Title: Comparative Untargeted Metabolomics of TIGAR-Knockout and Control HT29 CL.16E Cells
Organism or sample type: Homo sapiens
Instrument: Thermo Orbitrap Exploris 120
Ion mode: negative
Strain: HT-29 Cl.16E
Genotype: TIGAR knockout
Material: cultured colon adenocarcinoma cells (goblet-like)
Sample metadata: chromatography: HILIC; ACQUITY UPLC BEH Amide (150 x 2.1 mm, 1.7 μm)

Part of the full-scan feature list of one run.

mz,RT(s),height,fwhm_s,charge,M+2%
80.965,239,4.8e5,7,-,-
332.092,240,1.1e6,4,1,-
119.017,240,4.9e6,3,-,-
183.967,240,1.8e6,3,-,-
147.045,240,2.3e6,6,-,-
112.961,240,2.1e6,4,-,-
267.074,240,1.2e6,3,1,-
172.958,240,7.7e5,14,-,-
306.043,241,7.6e5,2,-,-
89.024,241,2.6e6,1,-,-
292.061,241,1.6e6,6,-,-
183.077,241,1.1e6,5,-,-
345.059,241,8.9e5,7,-,-
371.104,241,6.6e5,9,-,-
256.155,241,6.2e5,3,-,-
507.086,241,5.4e5,4,1,-
98.025,241,5.4e5,4,-,-
135.945,241,9.5e5,14,-,-
262.093,242,5.0e6,3,1,-
112.961,242,2.1e6,4,-,-
183.077,242,1.1e6,3,-,-
155.083,242,4.8e5,11,-,-
227.067,243,6.1e6,7,1,-
521.102,243,3.7e6,5,1,-
149.046,243,9.2e5,2,-,-
160.007,243,6.6e5,13,-,-
76.970,243,6.0e6,1,-,-
211.001,243,2.7e6,2,1,-
260.047,243,7.1e5,3,-,-
136.892,243,7.0e5,3,-,-
165.067,243,5.1e5,9,-,-
245.086,243,4.7e5,5,-,-
181.966,243,4.7e5,1,-,-
309.040,243,6.1e6,6,1,5
119.017,243,4.4e6,2,-,-
126.003,243,3.5e6,1,-,-
259.039,243,3.0e6,14,-,-
134.895,243,2.2e6,3,-,-
154.051,243,1.0e6,5,1,-
417.075,243,9.6e5,6,-,-
273.000,243,5.5e5,6,-,-
132.868,243,4.8e5,1,-,-
125.006,244,1.1e6,2,-,-
173.009,244,4.9e5,2,-,-
164.000,244,5.0e5,2,-,-
76.970,244,5.4e6,1,-,-
244.083,244,4.4e6,6,-,-
521.033,244,1.9e6,5,-,-
306.043,244,1.1e6,5,-,-
273.073,244,9.2e5,5,-,-
396.018,244,9.2e5,5,-,-
202.079,245,2.9e6,9,-,-
241.012,245,1.1e6,3,-,-
625.069,245,1.0e6,3,-,-
182.967,245,7.9e5,1,-,-
306.041,245,6.0e5,3,-,-
79.957,245,4.5e6,2,-,-
381.108,245,3.0e6,2,1,-
646.048,245,7.9e5,5,-,-
164.000,245,6.0e5,4,-,-
874.095,245,5.1e6,3,1,36
1001.106,245,1.3e6,3,1,-
162.958,245,5.8e6,3,-,-
125.011,245,4.4e6,4,-,-
125.007,245,1.6e6,4,-,-
286.978,245,8.2e5,6,-,-
79.957,246,4.2e6,3,-,-
626.061,246,2.0e6,2,1,10
771.063,246,1.2e6,5,1,25
896.077,246,8.6e5,4,1,47
936.603,246,6.2e5,2,1,-
388.111,246,2.7e6,5,1,7
999.110,246,2.6e6,3,1,-
434.097,246,9.2e5,5,1,-
389.103,246,9.6e5,4,1,-
290.045,247,8.7e5,3,-,-
164.955,247,2.1e6,6,-,-
125.004,247,9.6e5,4,-,-
487.142,247,5.2e5,6,-,-
305.063,247,4.9e5,9,-,-
101.061,248,1.3e6,1,-,-
494.185,248,9.6e5,2,1,-
515.681,248,6.7e5,4,2,-
291.029,248,5.5e5,4,-,-
119.976,248,6.3e5,8,-,-
460.142,249,5.2e5,6,1,-
101.061,249,3.0e6,2,1,-
325.089,249,2.4e6,6,-,-
154.947,249,7.9e5,2,-,-
514.673,249,1.3e6,4,2,-
163.025,249,1.0e6,5,-,-
218.103,250,5.2e6,1,-,-
224.068,250,2.6e6,1,1,-
212.068,250,1.7e6,4,1,-
258.055,250,8.3e5,1,-,-
134.895,250,8.3e5,1,-,-
515.102,250,6.8e5,1,-,-
398.104,250,6.1e5,1,-,-
371.104,250,4.9e5,1,-,-
98.025,250,4.9e5,35,-,-
1004.337,250,4.6e5,4,1,-
316.097,250,1.0e6,2,1,-
129.019,250,6.0e5,4,-,-
213.017,251,4.7e6,4,1,-
501.665,251,1.7e6,4,2,-
296.074,251,1.6e6,3,1,-
231.028,251,1.5e6,4,-,-
146.046,251,8.0e5,3,-,-
380.131,251,7.1e5,1,-,-
447.102,251,5.6e5,2,-,-
112.961,251,2.3e6,6,-,-
112.052,251,1.2e6,1,-,-
116.929,251,1.1e6,3,-,-
242.078,251,7.0e5,3,-,-
125.036,251,6.4e5,4,-,-
380.074,251,5.5e5,3,-,-
240.018,252,9.6e5,2,-,-
119.017,252,5.7e6,9,-,-
500.657,252,6.5e5,4,2,-
306.040,252,6.3e5,3,-,-
252.063,252,2.4e6,3,1,-
164.955,252,2.3e6,5,-,-
479.128,252,1.7e6,2,1,-
290.045,252,1.4e6,2,1,-
112.052,252,1.3e6,10,-,-
270.073,252,1.2e6,4,1,-
226.083,252,1.2e6,3,1,-
360.087,252,1.0e6,4,1,-
260.071,252,9.4e5,3,-,-
89.043,252,7.2e5,50,-,-
392.039,252,6.3e5,3,-,-
286.050,253,2.0e6,3,1,-
183.967,253,1.8e6,13,1,-
95.980,253,1.0e6,40,-,-
286.978,253,5.4e5,4,-,-
74.025,253,5.2e5,1,-,-
152.996,253,5.1e5,3,-,-
324.051,253,5.0e5,2,-,-
267.025,253,4.7e5,3,-,-
376.081,253,3.4e6,4,-,-
271.004,253,3.3e6,4,1,-
302.045,253,2.5e6,4,1,12
202.079,253,2.1e6,7,-,-
321.040,253,2.0e6,5,1,5
353.146,253,1.2e6,13,-,-
79.957,253,8.5e5,4,-,-
487.649,253,7.0e5,4,2,-
303.029,253,1.7e6,5,1,-
249.022,253,8.2e5,3,-,-
499.051,254,6.0e5,3,-,-
418.000,254,5.2e5,4,-,-
165.040,254,1.2e6,7,-,-
241.012,254,8.4e5,3,-,-
135.945,254,8.3e5,5,-,-
80.965,254,5.6e5,16,-,-
194.997,255,6.2e5,2,-,-
265.083,255,5.4e5,3,1,-
515.102,255,8.1e5,4,1,-
119.017,255,5.3e6,3,-,-
292.011,255,6.5e5,2,-,-
166.996,255,6.1e5,1,-,-
182.969,256,5.5e5,16,-,-
332.992,256,1.5e6,2,1,19
102.028,256,1.4e6,2,1,-
410.969,256,6.6e5,2,1,-
313.018,256,5.0e5,2,-,-
408.114,256,4.8e5,3,1,-
146.018,256,1.6e6,3,1,-
166.996,256,7.2e5,1,-,-
76.970,256,5.6e6,1,-,-
134.895,257,5.4e5,1,-,-
71.014,257,1.9e6,2,-,-
115.004,257,9.8e5,2,-,-
175.025,257,9.7e5,2,-,-
165.040,258,1.3e6,1,-,-
124.007,258,6.2e6,3,-,-
103.004,258,1.8e6,3,-,-
134.895,258,6.0e5,1,-,-
161.046,258,3.6e6,2,1,-
200.129,258,1.6e6,2,1,-
99.045,258,7.5e5,2,-,-
243.062,259,8.9e5,3,1,-
426.012,259,2.1e6,2,1,6
87.045,259,8.2e5,4,-,-
135.945,259,7.7e5,5,-,-
166.996,260,6.3e5,2,-,-
332.992,260,5.9e5,1,-,-
252.063,260,5.6e6,4,1,-
289.068,260,1.9e6,7,1,-
164.955,261,2.2e6,5,-,-
134.895,261,1.6e6,1,-,-
286.050,261,1.2e6,4,-,-
136.892,261,5.7e5,1,-,-
218.103,261,1.2e6,1,-,-
298.070,261,7.3e5,2,-,-
300.067,261,4.7e5,2,-,-
173.003,262,2.3e6,2,1,7
86.007,262,5.0e5,2,-,-
392.167,262,4.7e5,3,-,-
290.088,262,2.9e6,2,1,-
